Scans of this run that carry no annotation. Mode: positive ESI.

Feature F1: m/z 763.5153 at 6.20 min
(761.592,18); (760.585,41); (185.079,7); (184.075,100)

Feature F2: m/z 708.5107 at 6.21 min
(708.509,61); (665.460,14); (664.457,42); (663.455,100); (608.393,14); (607.395,74); (552.327,16); (551.326,54); (495.259,21); (383.145,19)

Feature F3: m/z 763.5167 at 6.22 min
(761.588,24); (760.587,35); (593.479,4); (185.079,8); (184.075,100); (101.070,19)

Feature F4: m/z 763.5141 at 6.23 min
(761.589,14); (760.589,36); (185.079,5); (184.075,100); (102.076,5); (101.072,30)

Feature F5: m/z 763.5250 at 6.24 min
(761.581,18); (760.655,5); (760.580,36); (184.075,100); (101.071,22)

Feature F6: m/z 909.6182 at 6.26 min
(743.405,9); (738.546,10); (686.452,9); (685.438,10); (603.525,9); (305.976,10); (248.176,12); (247.169,100); (238.002,8); (124.086,12)

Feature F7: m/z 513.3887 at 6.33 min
(513.389,100); (511.455,11); (475.379,7); (465.376,9); (459.241,6); (423.122,9); (302.812,6); (281.875,8); (240.957,6); (236.151,11)

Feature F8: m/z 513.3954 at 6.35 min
(513.390,100); (511.400,10); (352.799,11); (291.228,10); (283.269,19); (233.231,13); (204.035,14); (191.182,10); (185.884,12); (80.949,13)

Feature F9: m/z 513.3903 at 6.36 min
(513.389,100); (477.498,10); (477.456,8); (342.771,10); (283.268,13); (276.820,11); (259.139,12); (259.081,11); (256.265,12); (194.012,8)

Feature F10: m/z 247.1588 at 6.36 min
(230.137,6); (219.911,4); (206.139,7); (191.096,4); (189.085,4); (163.971,4); (148.081,5); (125.092,4); (124.088,100); (119.956,3)

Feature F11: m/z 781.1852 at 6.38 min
(781.187,42); (723.482,8); (722.557,6); (577.520,7); (371.103,6); (357.070,8); (356.070,7); (355.072,14); (300.065,6); (184.075,100)

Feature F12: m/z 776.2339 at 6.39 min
(445.122,33); (429.089,57); (372.099,41); (371.106,100); (359.032,44); (356.073,48); (355.072,59); (299.064,46); (223.064,39); (184.077,44)

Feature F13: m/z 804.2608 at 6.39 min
(802.395,15); (750.503,17); (746.516,24); (685.433,21); (647.811,16); (621.470,17); (565.338,17); (469.105,15); (184.075,100); (146.982,15)

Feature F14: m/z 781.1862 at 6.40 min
(781.188,72); (722.552,7); (445.118,6); (374.092,6); (372.101,14); (357.072,8); (356.067,11); (299.076,6); (299.055,6); (184.075,100)

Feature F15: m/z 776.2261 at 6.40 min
(430.089,32); (429.089,30); (371.103,100); (357.068,28); (356.068,29); (355.072,66); (341.026,27); (297.085,48); (281.049,37); (184.075,40)

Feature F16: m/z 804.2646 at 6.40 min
(801.676,25); (749.515,30); (644.430,17); (630.490,20); (626.532,27); (625.517,41); (529.296,17); (185.078,36); (184.074,100); (146.983,29)

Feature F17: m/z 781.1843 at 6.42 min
(781.186,75); (722.559,5); (429.089,5); (373.105,11); (371.104,8); (357.070,7); (355.078,6); (239.100,5); (184.075,100); (124.088,8)

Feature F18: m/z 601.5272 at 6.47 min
(601.524,100); (599.457,25); (478.398,14); (464.873,13); (285.818,18); (267.088,12); (240.137,17); (205.160,13); (175.032,13); (118.074,14)

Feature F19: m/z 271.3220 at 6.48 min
(271.319,100); (256.263,24); (254.247,24); (190.000,16); (116.016,39)

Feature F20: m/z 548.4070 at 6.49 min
(548.403,100); (546.479,46); (467.344,50); (385.178,60); (259.136,54); (241.205,50); (193.107,50); (180.871,46); (157.102,44); (119.087,64)

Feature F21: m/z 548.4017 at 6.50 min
(546.468,92); (545.452,100); (456.345,87); (225.163,59); (211.147,77); (191.903,68); (184.121,75); (177.020,68); (159.087,84); (90.975,77)

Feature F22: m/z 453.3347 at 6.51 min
(453.335,100); (451.283,12); (342.775,9); (323.112,10); (284.820,10); (240.144,10); (240.118,9); (205.051,12); (193.084,12); (187.038,50)

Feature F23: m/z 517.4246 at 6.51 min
(517.425,100); (515.408,11); (491.372,15); (398.216,10); (390.764,11); (354.816,18); (349.006,12); (280.102,9); (223.156,10); (80.947,11)

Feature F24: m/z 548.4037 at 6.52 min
(548.405,100); (546.456,33); (545.448,32); (457.349,43); (456.338,94); (336.243,35); (173.135,45); (159.086,38); (145.101,43); (109.103,31)

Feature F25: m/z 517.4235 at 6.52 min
(517.422,100); (515.438,13); (515.356,10); (453.971,12); (376.123,10); (349.969,10); (252.877,9); (178.141,11); (175.032,10); (80.947,8)

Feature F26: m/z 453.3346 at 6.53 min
(453.335,96); (451.356,3); (323.121,4); (302.812,3); (226.957,3); (205.051,4); (188.041,13); (187.039,100); (80.947,5)

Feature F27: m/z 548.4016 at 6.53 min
(548.402,100); (457.348,26); (240.184,18); (223.149,26); (211.148,18); (201.130,23); (197.135,24); (173.136,42); (159.082,23); (145.101,20)

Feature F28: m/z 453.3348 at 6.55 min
(453.336,100); (451.254,3); (205.048,8); (188.040,10); (187.039,99)

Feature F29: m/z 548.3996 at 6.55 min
(548.404,100); (298.348,30); (265.199,33); (209.135,45); (208.127,29); (207.119,33); (187.150,35); (171.118,41); (159.116,36); (157.105,35)

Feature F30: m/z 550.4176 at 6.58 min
(550.417,100); (548.404,29); (458.356,57); (199.150,24); (197.136,24); (183.120,22); (173.136,57); (171.116,23); (145.105,29); (119.084,32)

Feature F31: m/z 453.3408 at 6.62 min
(453.338,100); (341.237,3); (288.071,4); (252.879,5); (227.965,3); (188.043,8); (187.038,83); (174.961,3); (153.133,3); (80.949,4)

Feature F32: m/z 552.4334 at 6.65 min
(552.430,33); (550.628,62); (550.418,100); (458.355,47); (183.119,21); (173.134,31); (157.102,23); (145.102,23); (133.102,22); (121.101,25)

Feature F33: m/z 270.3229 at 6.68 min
(227.186,36); (186.227,100); (132.986,20)

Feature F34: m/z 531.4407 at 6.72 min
(531.438,100); (529.343,20); (473.212,14); (420.832,11); (366.906,11); (196.854,13); (190.908,11); (178.088,11); (125.015,12); (82.944,12)

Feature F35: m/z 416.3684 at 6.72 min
(416.366,100); (309.226,8); (246.080,8); (223.028,7); (191.114,8); (164.085,7); (152.079,8); (151.076,19); (150.070,7); (90.978,7)

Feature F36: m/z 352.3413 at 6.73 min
(352.340,40); (347.334,10); (330.331,10); (329.325,100); (311.314,20); (119.090,11); (99.065,11); (93.037,11); (80.947,10); (75.028,14)

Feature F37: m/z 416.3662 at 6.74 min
(416.369,100); (414.336,6); (300.782,6); (191.109,23); (190.905,14); (165.926,6); (163.020,7); (151.077,28); (82.947,6); (80.949,25)

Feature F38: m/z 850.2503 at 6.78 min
(446.131,41); (445.122,62); (373.103,30); (372.099,48); (371.107,100); (359.025,25); (356.076,44); (355.072,64); (299.060,24); (223.067,26)

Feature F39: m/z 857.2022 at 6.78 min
(857.199,63); (855.205,100); (689.797,5); (475.020,5); (431.088,7); (373.105,6); (360.032,8); (357.063,7); (356.071,5); (80.948,6)

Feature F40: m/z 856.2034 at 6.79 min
(732.301,38); (641.373,38); (505.109,42); (445.121,100); (372.111,48); (371.104,82); (361.029,43); (357.074,55); (356.068,62); (355.072,72)

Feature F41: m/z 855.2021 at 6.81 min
(855.203,100); (446.108,14); (373.096,21); (372.109,21); (371.103,41); (359.032,11); (357.071,25); (356.068,14); (355.077,26); (300.064,9)

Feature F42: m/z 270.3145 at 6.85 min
(254.255,100); (254.142,66); (200.849,34); (156.020,52)

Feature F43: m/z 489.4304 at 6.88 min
(489.429,100); (487.906,11); (487.364,10); (433.232,10); (420.204,10); (390.198,10); (304.078,17); (284.038,12); (175.004,11); (171.040,10)

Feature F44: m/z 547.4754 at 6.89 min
(547.477,100); (545.458,47); (511.409,72); (485.488,28); (311.018,38); (236.916,36); (185.128,27); (177.169,26); (145.101,49); (99.083,31)

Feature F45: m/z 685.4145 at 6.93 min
(683.339,100); (618.036,41); (364.802,42); (352.803,51); (317.207,42); (240.988,52); (228.833,40); (226.954,42); (190.906,49); (144.981,49)

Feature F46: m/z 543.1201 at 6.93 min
(541.123,100); (540.516,12); (524.516,13); (511.406,17); (463.489,13); (446.745,15); (401.045,15); (374.995,13); (276.120,13); (253.199,12)

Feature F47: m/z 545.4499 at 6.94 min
(545.450,100); (543.484,9); (543.413,9); (543.117,14); (542.128,10); (511.401,12); (319.194,9); (256.901,8); (151.118,11); (133.090,9)

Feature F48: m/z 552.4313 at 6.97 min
(552.431,54); (550.632,100); (550.422,12); (461.380,25); (460.368,42); (458.360,10); (237.167,11); (210.139,17); (198.141,15); (119.088,14)

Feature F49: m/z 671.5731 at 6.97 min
(671.574,100); (669.547,33); (629.362,29); (611.434,11); (505.423,11); (442.989,18); (341.248,12); (303.230,32); (244.848,11); (227.132,16)

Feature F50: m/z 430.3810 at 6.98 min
(430.381,100); (411.364,3); (317.252,3); (219.140,3); (205.123,6); (191.105,5); (177.092,3); (165.094,47); (164.086,10); (163.113,7)

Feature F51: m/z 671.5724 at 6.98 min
(671.567,100); (669.549,21); (668.598,9); (629.382,9); (604.223,8); (517.377,9); (438.195,10); (304.231,10); (303.234,17); (167.089,8)

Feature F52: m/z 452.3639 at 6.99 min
(452.365,94); (326.136,15); (188.040,13); (187.039,100); (186.966,12); (186.064,33); (138.133,16); (135.008,17); (80.944,15)

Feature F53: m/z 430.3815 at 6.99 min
(430.382,100); (411.362,2); (345.286,3); (205.117,6); (177.092,4); (175.115,3); (166.096,6); (165.092,39); (164.087,5); (163.113,9)

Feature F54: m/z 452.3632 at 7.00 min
(452.367,82); (433.192,24); (413.257,27); (362.270,23); (331.226,29); (277.039,17); (271.202,22); (187.040,100); (80.951,33); (75.048,17)

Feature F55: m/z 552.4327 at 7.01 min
(552.436,49); (550.631,100); (461.381,23); (460.380,12); (209.133,15); (135.120,9); (134.106,9); (133.098,9); (121.103,7); (119.088,7)

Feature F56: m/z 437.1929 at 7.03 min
(437.194,100); (361.275,10); (325.933,11); (295.907,10); (237.118,9); (173.026,11); (162.968,10); (139.038,11); (123.016,9); (80.947,20)

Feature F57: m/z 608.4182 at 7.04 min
(608.422,100); (605.423,12); (605.390,9); (479.271,8); (433.364,12); (400.841,9); (383.202,8); (327.350,9); (310.337,8); (163.146,8)

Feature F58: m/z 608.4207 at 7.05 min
(608.421,100); (606.419,6); (605.435,5); (491.137,3); (444.463,5); (337.168,4); (247.964,4); (213.975,3); (102.089,5); (80.948,8)

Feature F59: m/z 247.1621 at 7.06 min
(235.906,4); (206.140,4); (189.113,4); (165.113,3); (159.827,4); (125.088,17); (124.088,100); (80.947,7)

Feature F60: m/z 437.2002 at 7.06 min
(437.195,100); (435.374,9); (435.184,7); (434.443,8); (305.112,15); (299.126,16); (273.183,10); (223.938,9); (223.093,11); (218.131,7)

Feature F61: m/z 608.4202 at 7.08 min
(608.418,100); (605.433,15); (571.010,8); (442.143,7); (380.957,7); (365.194,8); (243.793,7); (236.237,8); (216.930,13); (138.913,7)

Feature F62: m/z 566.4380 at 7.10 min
(566.437,100); (564.600,13); (505.284,14); (401.265,22); (318.229,13); (287.220,13); (284.250,24); (226.954,22); (204.179,15); (133.103,14)

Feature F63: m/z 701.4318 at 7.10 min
(647.367,18); (646.372,48); (645.362,100); (645.171,7); (356.058,7); (348.936,7); (336.284,8); (257.942,7); (236.995,7); (230.881,7)

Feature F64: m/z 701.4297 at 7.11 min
(647.371,12); (646.370,45); (645.370,100); (637.486,3); (592.521,3); (534.702,4); (465.453,4); (355.060,3); (226.958,3); (216.925,5)

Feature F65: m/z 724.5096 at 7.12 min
(686.443,60); (685.436,100); (623.411,30); (623.374,26); (607.415,14); (455.210,14); (363.177,17); (216.919,14); (175.036,13); (158.962,14)

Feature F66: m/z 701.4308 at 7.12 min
(701.428,5); (647.378,23); (646.370,67); (645.367,100); (394.956,3); (394.795,4); (226.951,5); (208.892,5); (190.970,3); (151.069,3)

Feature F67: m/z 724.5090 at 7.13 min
(686.432,67); (685.435,100); (625.395,20); (624.397,22); (623.386,42); (567.322,19); (551.322,16); (352.003,15); (259.030,15); (226.953,20)

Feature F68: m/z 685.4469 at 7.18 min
(683.521,100); (599.428,85); (505.705,89); (367.808,87); (353.781,87); (318.210,87); (218.923,98); (208.918,85); (208.890,80); (140.070,100)

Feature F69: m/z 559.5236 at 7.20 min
(559.517,100); (557.484,12); (556.526,13); (478.737,12); (474.979,11); (445.407,10); (328.932,10); (284.817,12); (158.966,18); (87.978,11)

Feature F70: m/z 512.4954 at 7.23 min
(470.886,64); (451.982,63); (310.033,48); (283.270,100); (265.121,51); (256.268,96); (218.920,44); (175.927,48); (148.985,43); (129.068,52)

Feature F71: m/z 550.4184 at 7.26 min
(550.426,95); (547.336,42); (307.236,49); (291.210,53); (216.926,44); (199.151,100); (197.138,58); (159.114,55); (119.086,71); (80.949,51)

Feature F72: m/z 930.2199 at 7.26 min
(930.222,100); (645.023,18); (513.474,24); (431.095,21); (377.028,20); (373.099,21); (371.103,50); (355.077,46); (301.061,19); (223.065,35)

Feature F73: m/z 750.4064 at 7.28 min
(712.385,18); (711.379,46); (710.373,47); (709.483,6); (709.382,100); (709.290,9); (613.476,7); (351.981,6); (216.926,9); (184.074,6)

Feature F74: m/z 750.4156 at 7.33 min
(712.386,29); (711.382,57); (710.387,66); (709.385,100); (694.369,9); (693.351,23); (654.331,7); (331.164,8); (271.079,7); (184.078,8)

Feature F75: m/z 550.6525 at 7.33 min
(366.791,65); (363.093,63); (299.349,100); (298.353,69); (225.165,87); (199.156,75); (179.083,63); (168.095,62); (158.107,63); (123.047,77)

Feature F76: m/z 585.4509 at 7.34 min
(585.448,100); (540.097,6); (538.456,5); (503.319,5); (420.893,7); (418.986,6); (370.962,5); (299.148,5); (156.988,6); (82.945,7)

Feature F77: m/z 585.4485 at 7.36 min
(585.457,100); (583.547,13); (458.678,10); (457.909,8); (300.987,10); (282.283,8); (197.063,8); (182.086,8); (155.085,11); (137.068,9)

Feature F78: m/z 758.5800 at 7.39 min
(623.529,9); (576.571,6); (354.907,7); (282.287,7); (264.269,7); (236.239,12); (226.951,7); (185.079,7); (184.074,100); (125.003,12)

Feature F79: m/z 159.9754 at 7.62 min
(159.979,12); (153.957,14); (146.971,19); (135.950,40); (132.975,10); (129.962,15); (128.955,100); (118.970,10); (117.936,27); (87.927,9)

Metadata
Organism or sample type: Homo sapiens
Instrument: maXis
Preparation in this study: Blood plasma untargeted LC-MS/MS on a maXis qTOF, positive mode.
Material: blood plasma
Time: 005 min after dosing
Clinical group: before antibiotics
Treatment: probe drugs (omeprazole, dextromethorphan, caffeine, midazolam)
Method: LC-MS/MS positive mode maXis
Study: INN - Drug Metabolism Blood
